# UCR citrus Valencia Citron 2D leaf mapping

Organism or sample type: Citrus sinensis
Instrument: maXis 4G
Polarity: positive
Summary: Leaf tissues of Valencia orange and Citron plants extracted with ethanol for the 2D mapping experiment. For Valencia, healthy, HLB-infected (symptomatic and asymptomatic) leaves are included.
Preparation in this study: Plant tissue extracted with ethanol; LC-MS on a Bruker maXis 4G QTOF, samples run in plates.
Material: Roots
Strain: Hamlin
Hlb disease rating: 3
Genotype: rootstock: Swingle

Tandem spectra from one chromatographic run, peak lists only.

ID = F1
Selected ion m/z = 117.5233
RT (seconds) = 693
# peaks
94.9440: 100
74.9366: 38
103.9426: 37
76.9273: 18
END

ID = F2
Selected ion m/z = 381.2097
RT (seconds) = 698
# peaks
313.1437: 100
257.0802: 24
314.1511: 10
203.0477: 9
271.1090: 8
148.0891: 8
253.0125: 7
361.7449: 7
240.0669: 7
283.0986: 7
80.9467: 7
245.0891: 7
176.0404: 6
241.0768: 6
247.0919: 6
260.1011: 6
338.1037: 6
379.0541: 6
153.0624: 5
229.0424: 5
229.0695: 5
258.0893: 5
END

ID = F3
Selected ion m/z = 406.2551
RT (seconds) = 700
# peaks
394.7453: 100
385.7417: 86
395.7435: 80
395.2473: 58
386.7438: 53
386.2374: 44
145.0508: 41
406.2514: 39
396.2403: 35
97.0280: 26
127.0419: 21
95.0876: 20
387.2335: 20
223.0996: 19
172.0108: 18
109.0304: 18
385.9787: 16
394.2275: 16
85.0264: 16
91.0385: 15
398.2546: 14
387.7375: 14
END

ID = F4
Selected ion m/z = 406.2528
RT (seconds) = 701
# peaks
394.7431: 100
385.7377: 88
384.7375: 43
386.7420: 40
386.2499: 38
395.2534: 34
97.0235: 34
145.0493: 26
85.0272: 24
384.2436: 21
395.7501: 20
395.2020: 19
396.7394: 15
375.2436: 13
385.9769: 12
387.9649: 11
310.2451: 11
81.0288: 10
394.2242: 10
204.0480: 9
238.0458: 9
319.1721: 9
END

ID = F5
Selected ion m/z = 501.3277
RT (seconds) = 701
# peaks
250.1582: 100
251.1628: 32
234.1275: 16
220.1123: 12
235.1316: 8
501.3254: 4
229.0847: 3
252.1730: 3
206.0948: 3
END

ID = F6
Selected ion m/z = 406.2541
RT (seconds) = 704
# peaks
385.7428: 100
394.7411: 50
395.2495: 40
406.2510: 37
395.7467: 34
386.2399: 33
396.2458: 29
386.7455: 28
286.1024: 18
173.0117: 17
384.7471: 16
385.6695: 16
386.4353: 16
179.0068: 15
395.2151: 15
177.0323: 15
105.0458: 14
175.0851: 14
194.0515: 13
234.0070: 13
388.7108: 13
147.9285: 13
END

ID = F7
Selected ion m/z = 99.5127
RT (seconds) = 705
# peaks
97.0083: 100
89.0007: 19
92.9455: 17
88.0258: 16
END

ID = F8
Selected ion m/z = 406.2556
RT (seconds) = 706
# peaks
394.7463: 100
386.7404: 67
385.7425: 66
85.0281: 63
395.7398: 31
127.0378: 28
395.2418: 24
304.0946: 22
384.2404: 22
155.0065: 22
386.2424: 20
160.0074: 19
149.0085: 18
385.9326: 18
154.8644: 18
201.0304: 18
368.7511: 17
388.2361: 16
107.0718: 15
97.1021: 15
385.9726: 14
129.9847: 13
END

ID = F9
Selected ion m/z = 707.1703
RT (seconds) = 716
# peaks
707.1688: 100
299.0648: 6
371.0978: 6
357.0714: 6
226.0486: 4
300.0550: 4
355.0674: 4
447.1288: 4
361.0402: 3
227.0409: 3
285.0068: 3
359.0280: 3
267.0017: 3
373.1020: 3
577.5032: 3
276.2669: 2
405.0656: 2
167.0579: 2
223.0486: 2
278.2848: 2
302.0603: 2
430.0911: 2
END

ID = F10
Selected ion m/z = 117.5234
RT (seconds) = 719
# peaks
115.9654: 100
94.9423: 90
END

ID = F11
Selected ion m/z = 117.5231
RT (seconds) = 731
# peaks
76.9310: 100
94.9449: 78
END

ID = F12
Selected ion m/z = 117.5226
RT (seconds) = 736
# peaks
94.9374: 100
END

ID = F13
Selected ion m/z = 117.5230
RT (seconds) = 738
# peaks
94.9464: 100
74.9371: 64
END

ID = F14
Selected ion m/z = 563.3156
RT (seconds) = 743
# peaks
563.3086: 100
403.1863: 42
337.1049: 24
404.1820: 15
403.1529: 13
560.8152: 12
560.5848: 10
278.2494: 10
561.4929: 10
518.4987: 9
282.2750: 8
127.1111: 7
513.7189: 7
302.2321: 7
496.7098: 7
542.2900: 7
283.2895: 7
309.1099: 7
325.2717: 7
195.9963: 6
310.1089: 6
147.1172: 6
END

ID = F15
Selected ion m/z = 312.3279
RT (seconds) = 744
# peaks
312.3268: 100
310.3105: 9
149.0521: 7
267.1815: 7
215.0310: 7
151.1128: 6
215.9740: 6
235.0755: 6
188.1316: 6
291.8584: 6
97.0940: 5
252.2759: 5
271.1143: 5
294.1156: 5
251.0592: 4
255.0597: 4
294.3228: 4
287.0837: 4
260.8582: 4
END

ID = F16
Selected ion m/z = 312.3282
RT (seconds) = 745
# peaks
312.3315: 100
288.8507: 19
270.1251: 13
310.3007: 11
231.0759: 10
251.8798: 10
198.0718: 10
184.8919: 9
243.9470: 9
266.9670: 9
296.2431: 9
256.8607: 8
264.9945: 8
258.0927: 7
294.3150: 7
210.8758: 7
293.1362: 7
243.0918: 6
85.1021: 6
242.0173: 6
295.2998: 6
268.1397: 5
END

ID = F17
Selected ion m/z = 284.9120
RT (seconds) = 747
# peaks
261.8958: 100
279.9038: 55
238.8813: 27
243.8875: 22
233.8978: 21
280.9018: 17
235.8923: 13
117.0755: 12
262.8955: 11
282.0306: 10
212.8839: 9
258.8849: 9
244.1547: 9
278.9163: 9
116.9708: 8
210.8865: 8
283.2689: 8
217.8865: 8
184.1320: 7
251.9127: 7
228.8590: 7
228.8882: 7
END

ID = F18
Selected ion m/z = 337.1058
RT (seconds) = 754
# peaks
337.1064: 100
310.1077: 10
311.8902: 9
294.8789: 9
335.1169: 8
335.1841: 8
215.1062: 8
259.0468: 8
307.8392: 8
184.8898: 7
235.1185: 7
190.9027: 7
290.1830: 7
296.3201: 7
308.8640: 7
290.8706: 5
335.2120: 5
235.2155: 5
324.0886: 5
288.8818: 5
END

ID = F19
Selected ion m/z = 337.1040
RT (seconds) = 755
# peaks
337.1041: 100
167.9222: 12
194.8710: 10
268.0604: 10
296.1069: 9
186.2008: 9
162.9132: 8
189.1441: 8
142.1615: 8
325.0710: 8
321.2023: 7
107.9660: 7
254.0430: 7
310.1788: 7
230.8731: 6
267.0461: 6
289.1323: 6
330.8790: 6
335.2494: 5
237.2288: 5
288.8775: 5
300.7765: 4
END

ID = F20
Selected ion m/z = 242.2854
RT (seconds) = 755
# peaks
242.2874: 100
235.2668: 16
198.0583: 15
201.9117: 15
230.8996: 14
213.0509: 13
185.0957: 13
76.9792: 12
222.9909: 11
233.9026: 10
201.0795: 9
213.1171: 9
187.0325: 8
134.9638: 8
218.0302: 8
200.0552: 6
END

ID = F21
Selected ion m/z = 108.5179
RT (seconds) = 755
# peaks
106.0148: 100
80.9355: 64
END

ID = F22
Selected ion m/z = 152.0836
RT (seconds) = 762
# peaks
152.0813: 100
107.0569: 9
124.0887: 8
110.0606: 6
111.0540: 6
END

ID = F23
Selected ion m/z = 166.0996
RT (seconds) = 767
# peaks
166.0963: 100
149.0735: 21
125.0770: 15
124.0862: 15
123.0907: 11
126.1022: 9
84.0532: 8
139.0874: 8
147.0896: 7
132.0792: 7
86.0917: 4
END

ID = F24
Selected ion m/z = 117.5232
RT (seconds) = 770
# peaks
100.0387: 100
107.0235: 100
END

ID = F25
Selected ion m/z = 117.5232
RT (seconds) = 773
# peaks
115.9617: 100
END

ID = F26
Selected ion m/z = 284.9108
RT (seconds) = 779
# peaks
261.8965: 100
116.9700: 52
279.9057: 45
233.9006: 27
251.9083: 26
243.8918: 23
210.8844: 22
115.9661: 20
192.8773: 19
201.1069: 17
234.9034: 16
258.8972: 16
253.9156: 14
228.8977: 13
230.8967: 13
166.1575: 12
283.2632: 12
228.1233: 11
231.8764: 11
238.8782: 11
254.8971: 11
128.9677: 11
END

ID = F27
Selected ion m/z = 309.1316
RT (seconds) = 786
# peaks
309.1327: 100
82.9453: 19
197.1345: 15
156.1779: 14
82.8750: 13
234.0725: 11
243.9207: 10
138.9106: 9
217.9063: 9
158.9709: 8
203.0121: 8
285.8926: 8
261.9325: 6
307.1954: 5
END

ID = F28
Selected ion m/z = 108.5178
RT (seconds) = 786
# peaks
106.0231: 100
END

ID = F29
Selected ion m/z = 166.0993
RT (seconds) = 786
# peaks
166.0963: 100
124.0889: 64
148.0865: 44
125.0840: 25
156.8662: 17
116.9733: 11
83.0714: 7
END

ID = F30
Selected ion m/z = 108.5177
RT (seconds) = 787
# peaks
96.0089: 100
98.0118: 88
98.9498: 81
100.8938: 56
100.1245: 53
END

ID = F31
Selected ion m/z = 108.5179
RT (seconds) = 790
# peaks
106.0118: 100
79.9692: 66
97.0036: 58
END

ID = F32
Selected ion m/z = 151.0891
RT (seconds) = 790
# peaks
151.0876: 100
136.0985: 16
81.0673: 12
93.0673: 7
134.0728: 7
110.0729: 7
134.0924: 7
END

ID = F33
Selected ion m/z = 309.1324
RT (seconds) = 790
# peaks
309.1330: 100
268.3016: 14
307.1831: 14
162.9037: 12
198.0766: 11
184.8873: 10
307.1360: 10
209.0862: 9
247.9092: 9
235.9767: 8
251.0728: 8
156.0486: 7
269.3020: 7
260.8350: 7
138.0556: 6
151.0752: 6
252.1441: 6
149.0615: 5
262.8640: 5
203.1737: 4
END

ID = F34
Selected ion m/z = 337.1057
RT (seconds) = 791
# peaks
337.1026: 100
80.9497: 13
295.8728: 12
329.9520: 10
296.3379: 10
197.0506: 8
83.0153: 7
253.9949: 7
209.1926: 7
291.2307: 7
308.0813: 7
296.8745: 6
121.0350: 6
158.9655: 6
248.0123: 5
132.9880: 4
325.0865: 4
284.0622: 4
332.9462: 4
END

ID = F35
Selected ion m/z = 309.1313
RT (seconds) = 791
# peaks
309.1282: 100
289.6886: 14
184.8887: 13
268.3015: 10
252.1414: 10
282.1144: 10
247.9218: 9
226.0577: 8
271.1564: 8
90.9784: 7
269.0652: 7
80.9457: 7
268.2643: 7
242.8650: 6
305.0114: 5
END

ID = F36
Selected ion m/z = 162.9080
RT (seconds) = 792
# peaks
117.9810: 100
122.0837: 64
147.0734: 52
107.0846: 48
122.0680: 41
121.0787: 40
133.0706: 34
139.9643: 34
162.9118: 22
148.0790: 19
END

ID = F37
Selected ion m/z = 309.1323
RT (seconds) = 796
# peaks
309.1279: 100
283.1535: 11
242.8540: 10
267.1514: 9
209.1037: 7
281.1432: 7
263.0037: 6
251.0734: 6
138.9037: 5
254.1104: 5
140.9012: 5
267.1217: 5
152.0931: 4
END

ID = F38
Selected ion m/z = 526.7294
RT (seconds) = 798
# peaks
190.9043: 100
80.9466: 26
523.6016: 22
121.0416: 11
448.1201: 11
361.1467: 11
505.5278: 11
167.0594: 10
188.9305: 10
100.0411: 9
208.9026: 9
281.3048: 9
524.6130: 9
225.8933: 9
285.9642: 9
89.0567: 8
238.1050: 8
440.7669: 8
189.0760: 8
232.0814: 8
251.9108: 8
267.1072: 8
END

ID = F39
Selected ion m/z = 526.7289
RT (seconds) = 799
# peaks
190.9014: 100
188.9078: 21
208.9103: 21
269.0898: 16
276.1558: 16
482.9839: 15
358.8167: 14
191.8940: 13
299.0699: 13
339.9617: 13
207.9061: 12
353.9549: 12
523.6045: 12
284.9816: 12
190.9636: 11
117.9551: 10
309.0984: 10
419.8210: 10
297.1079: 9
359.8599: 9
385.0194: 9
402.7598: 9
END

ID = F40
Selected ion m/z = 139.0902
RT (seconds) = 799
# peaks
139.0920: 100
116.9734: 42
109.0760: 23
120.0334: 20
99.0755: 20
97.0766: 17
80.9491: 17
83.0568: 15
117.9785: 14
110.0687: 10
END

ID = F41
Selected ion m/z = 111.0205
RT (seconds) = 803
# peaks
97.0097: 100
88.0059: 62
106.0140: 51
107.0146: 48
111.0204: 45
100.0106: 26
88.9992: 21
109.0179: 15
94.0640: 12
101.0115: 12
97.9816: 11
98.0085: 11
79.0005: 10
87.9776: 9
105.9950: 8
109.0531: 8
104.9690: 7
100.9072: 7
END

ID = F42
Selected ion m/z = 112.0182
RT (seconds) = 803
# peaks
97.0101: 100
106.0149: 96
98.0091: 57
107.0129: 33
89.0008: 18
88.0060: 17
101.0105: 16
109.0159: 14
102.9601: 10
110.0103: 7
100.1313: 6
87.9885: 6
98.9956: 6
100.0187: 6
93.0033: 6
97.1101: 4
END

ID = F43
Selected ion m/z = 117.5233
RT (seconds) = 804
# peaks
94.9440: 100
END

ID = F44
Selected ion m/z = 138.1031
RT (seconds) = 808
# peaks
138.1049: 100
123.0792: 11
126.9670: 11
116.9774: 10
110.0770: 8
120.0816: 8
114.9048: 7
96.0395: 5
118.9755: 4
END

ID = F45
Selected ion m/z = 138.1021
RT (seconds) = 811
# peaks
138.1046: 100
116.9722: 30
97.0762: 16
95.0594: 13
102.9459: 13
120.0563: 9
100.0754: 8
117.9796: 7
82.0643: 7
END

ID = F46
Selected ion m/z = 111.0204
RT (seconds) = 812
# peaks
106.0159: 100
97.0104: 71
88.0046: 36
109.0196: 25
111.0204: 23
107.0103: 12
98.0051: 7
106.0481: 3
107.0828: 3
END

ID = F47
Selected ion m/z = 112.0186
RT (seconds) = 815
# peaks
97.0101: 100
106.0137: 67
98.0075: 37
88.0048: 14
89.0037: 13
107.0123: 12
100.0164: 9
109.0111: 5
110.0134: 5
96.9631: 4
97.1122: 3
END

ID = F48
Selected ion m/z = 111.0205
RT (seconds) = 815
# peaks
97.0097: 100
106.0150: 81
88.0055: 26
109.0175: 22
111.0206: 16
107.0106: 15
89.0016: 9
93.0033: 8
98.0087: 7
87.8765: 6
106.9909: 4
END

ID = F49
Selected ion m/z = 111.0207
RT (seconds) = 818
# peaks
97.0098: 100
106.0162: 74
88.0042: 29
109.0210: 25
107.0147: 18
111.0230: 18
89.0031: 9
83.0589: 7
101.0027: 7
92.9305: 7
99.0334: 4
END

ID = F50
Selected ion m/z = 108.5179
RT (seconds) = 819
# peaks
108.5163: 100
100.5084: 31
END

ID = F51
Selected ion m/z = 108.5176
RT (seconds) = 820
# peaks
80.9435: 100
106.0150: 67
98.9499: 62
88.0015: 59
END

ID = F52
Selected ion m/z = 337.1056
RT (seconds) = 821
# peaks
337.1016: 100
187.9647: 10
163.1501: 8
178.9283: 8
199.0256: 8
251.2390: 7
199.0081: 7
294.9436: 7
236.9753: 6
278.1483: 6
335.1217: 6
80.9494: 6
185.1094: 6
200.8689: 6
249.1410: 6
242.1220: 5
296.0600: 5
226.9468: 5
184.8908: 4
203.0630: 4
247.9718: 4
284.8552: 4
END

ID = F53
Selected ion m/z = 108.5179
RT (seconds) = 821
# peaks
108.5197: 100
99.5097: 96
END

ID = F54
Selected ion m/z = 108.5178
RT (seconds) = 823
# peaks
108.5175: 100
99.5111: 88
97.5226: 86
93.5361: 59
END

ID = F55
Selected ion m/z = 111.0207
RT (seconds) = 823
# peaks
97.0107: 100
88.0040: 34
109.0185: 22
106.0148: 16
111.0193: 15
79.0014: 13
107.0124: 12
88.9983: 10
105.9829: 7
101.0139: 6
83.0600: 5
105.8507: 5
88.0452: 5
88.9782: 4
106.0646: 4
END

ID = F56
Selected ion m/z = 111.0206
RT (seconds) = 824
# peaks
97.0099: 100
106.0155: 94
88.0054: 57
109.0192: 50
100.0142: 50
98.0078: 37
107.0159: 24
111.0214: 20
79.0016: 18
83.0580: 10
END

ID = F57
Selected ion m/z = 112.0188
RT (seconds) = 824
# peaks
97.0100: 100
106.0146: 63
98.0083: 29
88.0039: 25
100.0106: 22
107.0124: 17
89.0025: 16
99.0099: 11
79.9967: 7
109.0198: 5
110.0158: 5
101.0094: 5
95.0596: 4
END

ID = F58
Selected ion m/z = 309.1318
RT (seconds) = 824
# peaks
309.1315: 100
80.9488: 15
251.9668: 11
82.9472: 11
292.1413: 10
307.1272: 9
159.9676: 8
250.0685: 8
90.9692: 7
267.1210: 6
98.9186: 6
192.9409: 5
192.8251: 5
242.8335: 4
END

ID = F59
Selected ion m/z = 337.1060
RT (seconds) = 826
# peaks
337.1032: 100
190.9015: 18
319.1161: 15
335.2594: 14
273.2365: 13
133.9959: 11
227.0192: 10
161.9749: 9
295.1270: 9
282.0943: 8
297.0674: 8
80.9497: 8
162.9104: 6
222.9876: 6
197.1090: 6
310.0741: 6
END

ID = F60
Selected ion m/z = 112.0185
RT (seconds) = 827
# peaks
97.0090: 100
98.0089: 60
88.0027: 37
106.0166: 29
109.0156: 24
99.0078: 13
100.0182: 10
89.0017: 9
107.0149: 7
110.0133: 6
112.0181: 6
104.0180: 5
108.0128: 5
96.9326: 5
93.0007: 4
109.0748: 3
END
